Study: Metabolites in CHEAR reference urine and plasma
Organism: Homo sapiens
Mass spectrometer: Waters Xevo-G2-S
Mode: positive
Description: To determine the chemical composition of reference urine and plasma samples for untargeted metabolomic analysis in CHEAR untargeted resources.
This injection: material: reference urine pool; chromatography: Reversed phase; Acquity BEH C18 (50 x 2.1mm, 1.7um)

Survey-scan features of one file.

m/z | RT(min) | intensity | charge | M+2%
159.963 | 5.55 | 8.8e2 | - | -
140.996 | 5.55 | 7.0e2 | - | -
112.025 | 5.55 | 6.3e2 | - | -
138.990 | 5.57 | 1.2e3 | - | -
306.889 | 5.57 | 1.2e3 | - | -
274.046 | 5.57 | 8.1e2 | - | -
287.880 | 5.57 | 7.0e2 | - | -
177.964 | 5.57 | 6.7e2 | - | -
258.879 | 5.57 | 6.4e2 | - | -
183.986 | 5.57 | 6.1e2 | - | -
172.957 | 5.57 | 5.4e2 | - | -
186.982 | 5.58 | 1.3e3 | - | -
111.519 | 5.58 | 6.7e2 | - | -
131.534 | 5.60 | 1.6e3 | - | -
140.990 | 5.60 | 6.8e2 | - | -
177.968 | 5.60 | 6.6e2 | - | -
158.153 | 5.64 | 6.4e3 | - | -
258.883 | 5.64 | 9.3e2 | - | -
500.379 | 5.66 | 8.4e3 | - | -
284.903 | 5.66 | 1.2e3 | - | -
205.971 | 5.66 | 8.1e2 | - | -
132.534 | 5.66 | 6.2e2 | - | -
501.360 | 5.66 | 5.2e2 | - | -
182.985 | 5.67 | 5.0e3 | - | -
214.090 | 5.67 | 3.9e3 | - | -
528.406 | 5.67 | 2.7e3 | - | -
228.197 | 5.67 | 1.0e3 | - | -
290.023 | 5.67 | 7.4e2 | - | -
118.065 | 5.67 | 5.6e2 | - | -
279.093 | 5.69 | 5.9e3 | - | -
505.338 | 5.69 | 5.6e3 | - | -
280.092 | 5.69 | 9.7e2 | - | -
506.330 | 5.69 | 7.5e2 | - | -
172.972 | 5.72 | 5.7e2 | - | -
284.901 | 5.74 | 9.0e2 | - | -
498.356 | 5.74 | 8.8e2 | - | -
219.992 | 5.74 | 7.6e2 | - | -
306.900 | 5.74 | 7.5e2 | - | -
174.959 | 5.76 | 8.6e2 | - | -
179.012 | 5.76 | 5.5e2 | - | -
156.966 | 5.77 | 7.3e2 | - | -
140.993 | 5.79 | 8.3e2 | - | -
288.918 | 5.79 | 5.7e2 | - | -
205.961 | 5.81 | 1.4e3 | - | -
388.248 | 5.81 | 5.3e2 | - | -
111.535 | 5.82 | 5.8e2 | - | -
111.538 | 5.86 | 5.8e2 | - | -
274.273 | 5.88 | 1.5e4 | 1 | -
563.404 | 5.89 | 1.4e3 | - | -
236.927 | 5.89 | 6.0e2 | - | -
219.986 | 5.89 | 5.5e2 | - | -
558.421 | 5.91 | 8.5e3 | 1 | -
563.381 | 5.91 | 7.1e3 | - | -
558.448 | 5.91 | 1.6e3 | - | -
303.886 | 5.91 | 1.3e3 | - | -
558.393 | 5.91 | 1.3e3 | - | -
81.521 | 5.91 | 6.7e2 | - | -
563.373 | 5.93 | 5.8e3 | 1 | -
186.956 | 5.93 | 5.8e3 | - | -
205.964 | 5.93 | 1.3e3 | - | -
144.984 | 5.93 | 1.2e3 | - | -
130.965 | 5.93 | 8.3e2 | - | -
199.989 | 5.93 | 6.2e2 | - | -
286.918 | 5.93 | 5.3e2 | - | -
167.012 | 5.95 | 4.7e3 | - | -
252.060 | 5.95 | 1.1e3 | - | -
135.992 | 5.95 | 8.5e2 | - | -
286.877 | 5.96 | 1.2e3 | - | -
287.887 | 5.96 | 7.6e2 | - | -
144.977 | 5.96 | 6.8e2 | - | -
266.938 | 5.98 | 1.2e3 | - | -
284.925 | 5.98 | 6.9e2 | - | -
158.961 | 6.00 | 9.5e3 | 1 | -
229.135 | 6.00 | 9.7e2 | - | -
556.404 | 6.00 | 8.7e2 | - | -
225.912 | 6.00 | 5.5e2 | - | -
236.940 | 6.02 | 1.5e3 | - | -
174.954 | 6.02 | 1.2e3 | - | -
157.999 | 6.02 | 9.1e2 | - | -
181.988 | 6.02 | 7.6e2 | - | -
306.896 | 6.03 | 1.3e3 | - | -
144.989 | 6.03 | 1.0e3 | - | -
214.254 | 6.05 | 6.5e2 | - | -
421.317 | 6.07 | 2.9e5 | 1 | -
376.259 | 6.07 | 2.1e5 | 1 | -
449.348 | 6.07 | 1.3e4 | - | -
399.245 | 6.07 | 6.5e3 | - | -
303.882 | 6.08 | 1.1e3 | - | -
142.989 | 6.08 | 9.3e2 | - | -
287.879 | 6.08 | 5.3e2 | - | -
230.248 | 6.10 | 2.5e4 | 1 | -
137.987 | 6.10 | 1.4e4 | 1 | -
111.521 | 6.10 | 9.5e2 | - | -
110.019 | 6.12 | 1.5e3 | - | -
306.891 | 6.12 | 9.5e2 | - | -
138.984 | 6.12 | 8.6e2 | - | -
622.427 | 6.12 | 7.9e2 | - | -
176.955 | 6.12 | 6.7e2 | - | -
194.117 | 6.12 | 6.1e2 | - | -
104.106 | 6.12 | 5.9e2 | - | -
184.985 | 6.13 | 4.3e3 | 1 | 44
158.003 | 6.13 | 1.1e3 | - | -
616.489 | 6.13 | 1.1e3 | - | -
118.086 | 6.13 | 8.9e2 | - | -
235.131 | 6.13 | 8.5e2 | - | -
556.290 | 6.13 | 7.6e2 | - | -
616.461 | 6.15 | 2.9e3 | - | -
113.016 | 6.15 | 5.9e2 | - | -
236.932 | 6.17 | 8.1e2 | - | -
114.064 | 6.17 | 5.6e2 | - | -
140.993 | 6.18 | 1.3e3 | - | -
286.868 | 6.18 | 7.5e2 | - | -
557.284 | 6.18 | 5.6e2 | - | -
303.895 | 6.20 | 5.7e2 | - | -
159.962 | 6.20 | 5.5e2 | - | -
266.925 | 6.22 | 6.9e2 | - | -
149.953 | 6.24 | 5.2e2 | - | -
205.956 | 6.26 | 9.0e2 | - | -
141.958 | 6.27 | 2.1e3 | - | -
556.281 | 6.27 | 1.1e3 | - | -
556.252 | 6.27 | 5.5e2 | 1 | -
282.910 | 6.29 | 6.7e2 | - | -
142.986 | 6.29 | 6.1e2 | - | -
110.014 | 6.29 | 5.5e2 | - | -
171.148 | 6.31 | 1.1e3 | - | -
258.878 | 6.31 | 6.5e2 | - | -
288.917 | 6.31 | 6.3e2 | - | -
177.964 | 6.31 | 5.5e2 | - | -
111.533 | 6.31 | 5.4e2 | - | -
125.986 | 6.32 | 3.9e3 | - | -
236.943 | 6.32 | 1.5e3 | - | -
302.305 | 6.32 | 1.4e3 | - | -
130.158 | 6.34 | 1.9e3 | - | -
286.881 | 6.34 | 1.8e3 | - | -
138.990 | 6.34 | 1.1e3 | - | -
229.133 | 6.34 | 6.8e2 | - | -
144.986 | 6.36 | 1.5e3 | - | -
284.911 | 6.38 | 2.4e3 | - | -
112.520 | 6.38 | 7.2e2 | - | -
146.980 | 6.38 | 6.7e2 | - | -
143.983 | 6.38 | 6.3e2 | - | -
674.513 | 6.38 | 6.1e2 | - | -
285.904 | 6.38 | 6.0e2 | - | -
337.103 | 6.39 | 1.3e4 | - | -
360.178 | 6.39 | 1.2e4 | - | -
252.067 | 6.39 | 2.0e3 | 1 | -
149.059 | 6.39 | 1.9e3 | - | -
236.938 | 6.39 | 1.7e3 | - | -
258.887 | 6.39 | 1.4e3 | - | -
205.963 | 6.41 | 1.0e3 | - | -
140.985 | 6.41 | 5.5e2 | - | -
252.060 | 6.43 | 8.7e2 | - | -
172.959 | 6.43 | 6.4e2 | - | -
382.316 | 6.44 | 2.2e3 | - | -
109.521 | 6.44 | 7.5e2 | - | -
284.903 | 6.48 | 2.3e3 | - | -
130.159 | 6.48 | 2.1e3 | - | -
286.903 | 6.48 | 1.2e3 | - | -
113.015 | 6.48 | 6.8e2 | - | -
102.535 | 6.48 | 5.5e2 | - | -
140.995 | 6.49 | 1.2e3 | - | -
306.881 | 6.49 | 6.4e2 | - | -
229.138 | 6.51 | 1.3e3 | - | -
194.118 | 6.51 | 6.8e2 | - | -
236.949 | 6.53 | 9.5e2 | - | -
194.115 | 6.53 | 6.9e2 | - | -
110.021 | 6.58 | 1.3e3 | - | -
286.912 | 6.58 | 7.5e2 | - | -
133.063 | 6.60 | 7.7e2 | - | -
280.090 | 6.60 | 6.8e2 | - | -
328.232 | 6.60 | 6.3e2 | - | -
113.018 | 6.60 | 5.7e2 | - | -
279.092 | 6.62 | 3.3e3 | 1 | -
142.988 | 6.62 | 6.6e2 | - | -
174.088 | 6.62 | 5.9e2 | - | -
274.049 | 6.62 | 5.7e2 | - | -
186.978 | 6.63 | 1.8e3 | - | -
144.978 | 6.65 | 1.1e3 | - | -
176.954 | 6.65 | 9.1e2 | - | -
306.892 | 6.67 | 1.0e3 | - | -
286.898 | 6.67 | 7.9e2 | - | -
172.955 | 6.68 | 7.0e2 | - | -
181.991 | 6.68 | 6.9e2 | - | -
266.937 | 6.70 | 1.6e3 | - | -
181.986 | 6.70 | 7.9e2 | - | -
114.016 | 6.70 | 5.5e2 | - | -
336.314 | 6.72 | 2.2e3 | 1 | -
176.951 | 6.72 | 1.2e3 | - | -
171.149 | 6.72 | 1.1e3 | - | -
335.282 | 6.72 | 7.1e2 | - | -
401.276 | 6.72 | 5.6e2 | - | -
110.025 | 6.72 | 5.5e2 | - | -
380.339 | 6.74 | 3.6e3 | 1 | -
424.369 | 6.74 | 1.4e3 | - | -
336.298 | 6.74 | 9.1e2 | - | -
468.394 | 6.74 | 7.2e2 | - | -
440.357 | 6.74 | 5.7e2 | - | -
424.357 | 6.75 | 1.7e3 | - | -
99.512 | 6.75 | 7.1e2 | - | -
468.383 | 6.77 | 1.3e3 | - | -
286.884 | 6.77 | 1.0e3 | - | -
274.046 | 6.77 | 5.1e2 | - | -
286.909 | 6.79 | 1.5e3 | - | -
132.538 | 6.79 | 7.0e2 | - | -
252.213 | 6.79 | 5.9e2 | - | -
252.060 | 6.80 | 1.0e3 | - | -
146.982 | 6.80 | 9.1e2 | - | -
157.997 | 6.80 | 8.3e2 | - | -
205.962 | 6.80 | 7.5e2 | - | -
306.887 | 6.80 | 7.3e2 | - | -
252.217 | 6.80 | 6.6e2 | - | -
380.331 | 6.82 | 1.8e3 | - | -
118.090 | 6.82 | 8.7e2 | - | -
252.068 | 6.84 | 2.0e3 | - | -
229.144 | 6.84 | 9.6e2 | - | -
113.015 | 6.84 | 8.3e2 | - | -
123.049 | 6.84 | 5.7e2 | - | -
236.951 | 6.84 | 5.6e2 | - | -
140.990 | 6.86 | 1.4e3 | - | -
181.989 | 6.86 | 8.4e2 | - | -
194.116 | 6.86 | 7.4e2 | - | -
478.326 | 6.86 | 6.0e2 | - | -
556.277 | 6.88 | 1.3e3 | 1 | -
118.082 | 6.88 | 9.5e2 | - | -
186.021 | 6.88 | 5.8e2 | - | -
355.225 | 6.89 | 1.4e3 | - | -
158.006 | 6.89 | 7.8e2 | - | -
143.981 | 6.89 | 6.8e2 | - | -
141.000 | 6.89 | 5.9e2 | - | -
109.526 | 6.89 | 5.3e2 | - | -
388.192 | 6.91 | 2.4e3 | 1 | -
186.982 | 6.91 | 1.9e3 | - | -
132.529 | 6.91 | 1.4e3 | - | -
163.075 | 6.91 | 1.0e3 | - | -
174.088 | 6.91 | 6.8e2 | - | -
388.211 | 6.93 | 1.5e4 | 1 | -
336.312 | 6.93 | 2.5e3 | - | -
332.332 | 6.94 | 4.2e3 | 1 | -
133.063 | 6.94 | 1.2e3 | - | -
109.521 | 6.96 | 9.7e2 | - | -
110.017 | 6.96 | 8.9e2 | - | -
236.933 | 6.96 | 6.0e2 | - | -
224.136 | 6.96 | 5.2e2 | - | -
399.250 | 6.98 | 4.2e4 | - | -
284.330 | 6.98 | 5.0e3 | - | -
421.232 | 6.98 | 1.5e3 | - | -
176.951 | 6.98 | 1.0e3 | - | -
225.911 | 6.98 | 9.5e2 | - | -
400.280 | 6.98 | 8.8e2 | - | -
132.033 | 6.98 | 7.1e2 | - | -
444.308 | 6.99 | 9.4e3 | 1 | -
313.149 | 6.99 | 2.0e3 | - | -
472.338 | 6.99 | 1.6e3 | - | -
181.986 | 6.99 | 7.2e2 | - | -
394.359 | 6.99 | 5.9e2 | - | -
556.286 | 6.99 | 5.9e2 | - | -
252.214 | 6.99 | 5.9e2 | - | -
358.200 | 7.01 | 1.9e4 | 1 | -
335.121 | 7.01 | 2.1e3 | - | -
280.097 | 7.01 | 8.8e2 | - | -
91.053 | 7.03 | 5.2e2 | - | -
194.120 | 7.04 | 5.4e2 | - | -
186.981 | 7.06 | 2.1e3 | - | -
146.979 | 7.06 | 1.1e3 | - | -
279.156 | 7.06 | 8.5e2 | - | -
620.436 | 7.06 | 6.4e2 | - | -
140.994 | 7.08 | 1.8e3 | - | -
416.281 | 7.08 | 5.4e2 | - | -
448.359 | 7.10 | 5.8e2 | - | -
142.991 | 7.10 | 5.2e2 | - | -
113.018 | 7.11 | 9.2e2 | - | -
286.884 | 7.11 | 5.9e2 | - | -
274.051 | 7.11 | 5.3e2 | - | -
130.163 | 7.13 | 1.4e3 | - | -
146.983 | 7.13 | 9.5e2 | - | -
285.916 | 7.13 | 7.5e2 | - | -
284.204 | 7.13 | 6.2e2 | - | -
103.957 | 7.13 | 5.3e2 | - | -
102.034 | 7.15 | 5.2e3 | - | -
122.547 | 7.15 | 3.2e3 | - | -
186.956 | 7.15 | 2.4e3 | - | -
174.956 | 7.15 | 1.7e3 | - | -
114.017 | 7.15 | 5.3e2 | - | -
286.908 | 7.17 | 2.0e3 | - | -
144.993 | 7.17 | 6.7e2 | - | -
111.515 | 7.17 | 5.3e2 | - | -
184.985 | 7.18 | 5.4e3 | 1 | -
364.342 | 7.20 | 1.5e3 | - | -
280.101 | 7.20 | 1.1e3 | - | -
158.002 | 7.20 | 5.8e2 | - | -
252.218 | 7.22 | 8.8e2 | - | -
165.991 | 7.22 | 7.0e2 | - | -
327.245 | 7.22 | 5.9e2 | - | -
722.506 | 7.25 | 1.3e3 | - | -
176.953 | 7.25 | 1.1e3 | - | -
194.116 | 7.25 | 7.1e2 | - | -
684.435 | 7.25 | 6.6e2 | - | -
256.913 | 7.25 | 6.1e2 | - | -
358.213 | 7.25 | 6.0e2 | - | -
104.110 | 7.25 | 5.7e2 | - | -
662.481 | 7.27 | 5.5e3 | 1 | -
678.479 | 7.27 | 4.9e3 | 1 | -
590.446 | 7.27 | 2.8e3 | - | -
706.511 | 7.27 | 2.6e3 | 1 | -
683.443 | 7.27 | 1.5e3 | - | -
252.069 | 7.27 | 1.5e3 | - | -
640.419 | 7.27 | 1.3e3 | 1 | -
112.519 | 7.27 | 8.0e2 | - | -
635.419 | 7.27 | 6.4e2 | - | -
230.255 | 7.27 | 5.8e2 | - | -
360.175 | 7.27 | 5.4e2 | - | -
634.453 | 7.29 | 9.6e3 | 1 | -
590.424 | 7.29 | 8.9e3 | - | -
618.460 | 7.29 | 8.0e3 | 1 | 10
639.407 | 7.29 | 3.4e3 | - | -
398.326 | 7.29 | 3.3e3 | - | -
574.419 | 7.29 | 2.4e3 | - | -
634.482 | 7.29 | 2.1e3 | - | -
595.372 | 7.29 | 2.0e3 | - | -
575.445 | 7.29 | 1.9e3 | - | -
502.378 | 7.29 | 1.5e3 | - | -
679.468 | 7.29 | 8.4e2 | - | -
552.365 | 7.29 | 7.6e2 | - | -
639.375 | 7.29 | 6.0e2 | - | -
486.379 | 7.30 | 6.5e3 | 1 | -
530.410 | 7.30 | 5.6e3 | 1 | -
574.434 | 7.30 | 5.5e3 | - | -
546.404 | 7.30 | 4.3e3 | 1 | -
595.387 | 7.30 | 3.6e3 | - | -
507.327 | 7.30 | 2.9e3 | - | -
574.408 | 7.30 | 2.3e3 | 1 | -
591.438 | 7.30 | 1.5e3 | - | -
463.308 | 7.30 | 1.5e3 | - | -
458.346 | 7.30 | 1.4e3 | - | -
546.380 | 7.30 | 1.2e3 | 1 | -
399.323 | 7.30 | 1.1e3 | - | -
508.337 | 7.30 | 6.0e2 | - | -
287.910 | 7.30 | 5.7e2 | - | -
707.494 | 7.30 | 5.4e2 | - | -
442.353 | 7.32 | 6.7e3 | - | -
394.256 | 7.32 | 1.4e3 | - | -
503.369 | 7.32 | 5.6e2 | - | -
171.147 | 7.34 | 1.2e3 | - | -
110.017 | 7.34 | 5.8e2 | - | -
360.171 | 7.34 | 5.6e2 | - | -
284.910 | 7.35 | 4.5e3 | - | -
279.105 | 7.35 | 2.3e3 | - | -
182.991 | 7.37 | 7.4e2 | - | -
556.287 | 7.37 | 5.3e2 | - | -
146.979 | 7.39 | 1.6e3 | - | -
634.442 | 7.39 | 1.3e3 | - | -
399.252 | 7.39 | 9.3e2 | 1 | -
186.956 | 7.39 | 9.3e2 | - | -
111.020 | 7.40 | 1.2e4 | - | -
182.981 | 7.42 | 6.0e2 | - | -
109.522 | 7.44 | 8.3e2 | - | -
328.231 | 7.44 | 7.6e2 | - | -
662.507 | 7.44 | 6.7e2 | - | -
252.080 | 7.44 | 5.3e2 | - | -
266.935 | 7.46 | 1.3e3 | - | -
142.985 | 7.46 | 7.5e2 | - | -
356.837 | 7.46 | 6.1e2 | - | -
588.441 | 7.46 | 5.2e2 | - | -
229.130 | 7.48 | 7.5e2 | - | -
364.340 | 7.49 | 4.7e3 | - | -
408.365 | 7.49 | 4.2e3 | - | -
341.265 | 7.49 | 1.1e3 | - | -
239.146 | 7.49 | 5.2e2 | - | -
452.394 | 7.51 | 1.3e3 | - | -
429.328 | 7.51 | 6.7e2 | - | -
139.988 | 7.53 | 1.4e4 | - | -
141.983 | 7.53 | 6.1e3 | - | -
473.393 | 7.53 | 4.1e3 | - | -
428.335 | 7.53 | 2.1e3 | - | -
108.070 | 7.53 | 7.8e2 | - | -
252.065 | 7.54 | 1.3e3 | 1 | -
143.980 | 7.54 | 9.6e2 | - | -
379.360 | 7.54 | 6.7e2 | - | -
112.018 | 7.56 | 4.9e3 | - | -
422.383 | 7.56 | 3.2e3 | 1 | -
408.232 | 7.56 | 1.6e3 | - | -
167.005 | 7.56 | 1.2e3 | - | -
280.095 | 7.56 | 1.1e3 | - | -
473.379 | 7.56 | 8.5e2 | - | -
526.423 | 7.56 | 5.8e2 | - | -
355.284 | 7.58 | 1.4e3 | - | -
510.443 | 7.58 | 8.0e2 | 1 | -
182.986 | 7.58 | 7.3e2 | - | -
111.521 | 7.60 | 1.4e3 | - | -
554.463 | 7.60 | 7.8e2 | - | -
443.334 | 7.60 | 6.9e2 | - | -
124.087 | 7.60 | 5.7e2 | - | -
109.518 | 7.60 | 5.5e2 | - | -
378.357 | 7.61 | 4.3e3 | - | -
143.976 | 7.61 | 6.1e2 | - | -
614.481 | 7.61 | 5.8e2 | - | -
103.958 | 7.63 | 1.1e3 | - | -
428.342 | 7.63 | 8.6e2 | - | -
252.215 | 7.63 | 8.4e2 | - | -
181.988 | 7.63 | 7.5e2 | - | -
